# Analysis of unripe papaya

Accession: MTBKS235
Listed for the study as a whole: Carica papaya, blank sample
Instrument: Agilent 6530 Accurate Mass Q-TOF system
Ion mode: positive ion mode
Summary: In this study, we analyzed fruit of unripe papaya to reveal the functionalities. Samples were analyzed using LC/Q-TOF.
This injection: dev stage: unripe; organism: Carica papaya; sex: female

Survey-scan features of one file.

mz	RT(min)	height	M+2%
121.051	13.28	3.5e4	-
923.012	13.28	2.7e4	-
370.233	13.45	3.1e3	-
924.014	13.55	4.8e3	-
923.012	13.62	2.6e4	-
922.010	13.64	1.3e5	-
121.051	13.64	3.5e4	-
923.012	13.68	2.5e4	-
924.013	13.69	4.2e3	-
239.148	13.99	3.6e3	-
922.010	14.01	1.3e5	-
121.051	14.01	3.3e4	-
140.954	14.05	3.4e3	-
923.012	14.32	2.4e4	-
121.051	14.35	3.1e4	-
922.010	14.37	1.3e5	-
158.001	14.42	3.0e3	-
298.097	14.56	8.5e3	-
924.014	14.68	4.1e3	-
922.010	14.74	1.2e5	-
121.051	14.74	3.3e4	-
205.096	14.76	1.6e4	-
188.070	14.77	9.3e3	-
924.014	14.78	3.8e3	-
418.243	14.92	5.7e4	5
256.190	14.93	3.5e3	-
922.010	15.11	1.2e5	3
121.051	15.11	3.6e4	-
140.953	15.45	3.6e3	-
922.010	15.47	1.2e5	-
121.051	15.47	3.8e4	-
923.012	15.50	2.1e4	-
924.014	15.73	3.9e3	-
504.242	15.77	3.4e3	-
922.010	15.83	1.1e5	-
121.051	15.83	3.4e4	-
666.294	15.86	3.7e3	-
114.091	16.01	3.3e3	-
344.133	16.02	3.2e3	-
223.153	16.03	5.1e3	-
140.953	16.08	3.2e3	-
922.010	16.20	1.1e5	-
121.051	16.20	3.4e4	-
504.243	16.21	2.9e4	6
238.180	16.27	3.1e3	-
256.190	16.28	1.4e5	-
922.010	16.56	1.0e5	3
121.051	16.56	3.5e4	-
372.201	16.59	3.1e3	-
158.001	16.73	3.2e3	-
328.212	16.80	7.2e3	-
238.070	16.85	4.3e3	-
922.010	16.93	9.8e4	4
121.051	16.93	3.2e4	-
924.014	16.98	3.6e3	-
922.010	17.01	9.9e4	-
757.218	17.23	7.1e4	-
758.221	17.25	2.6e4	-
611.160	17.25	2.0e4	9
303.049	17.25	1.5e4	-
465.102	17.26	4.7e3	-
121.051	17.29	3.5e4	-
923.012	17.29	2.0e4	-
531.342	17.31	1.2e4	7
266.175	17.31	2.1e4	-
246.178	17.37	1.4e4	-
491.347	17.38	6.2e3	-
258.206	17.43	4.5e3	-
313.140	17.50	4.0e3	-
163.039	17.61	4.2e3	-
237.172	17.62	7.3e3	-
922.010	17.66	9.3e4	-
121.051	17.66	3.3e4	-
247.186	17.68	2.4e4	-
267.184	17.72	3.0e3	-
236.164	17.75	3.7e3	-
239.305	17.76	3.6e3	-
407.290	17.76	4.2e3	-
229.175	17.77	3.1e3	-
238.180	17.77	1.0e6	-
475.353	17.77	3.2e5	5
220.169	17.77	9.7e3	-
239.685	17.78	7.3e3	-
924.014	17.84	3.4e3	-
252.159	18.01	7.4e3	-
922.010	18.02	8.9e4	-
121.051	18.02	3.7e4	-
122.054	18.09	3.3e3	-
232.117	18.23	3.0e3	-
924.015	18.23	3.3e3	-
374.144	18.34	2.0e4	-
922.010	18.39	9.3e4	-
121.051	18.39	3.9e4	-
923.012	18.44	1.9e4	-
245.170	18.46	2.8e4	-
237.171	18.48	4.0e3	-
251.186	18.52	3.2e3	-
270.206	18.58	1.2e4	-
385.199	18.58	3.8e3	-
183.185	18.63	4.7e3	-
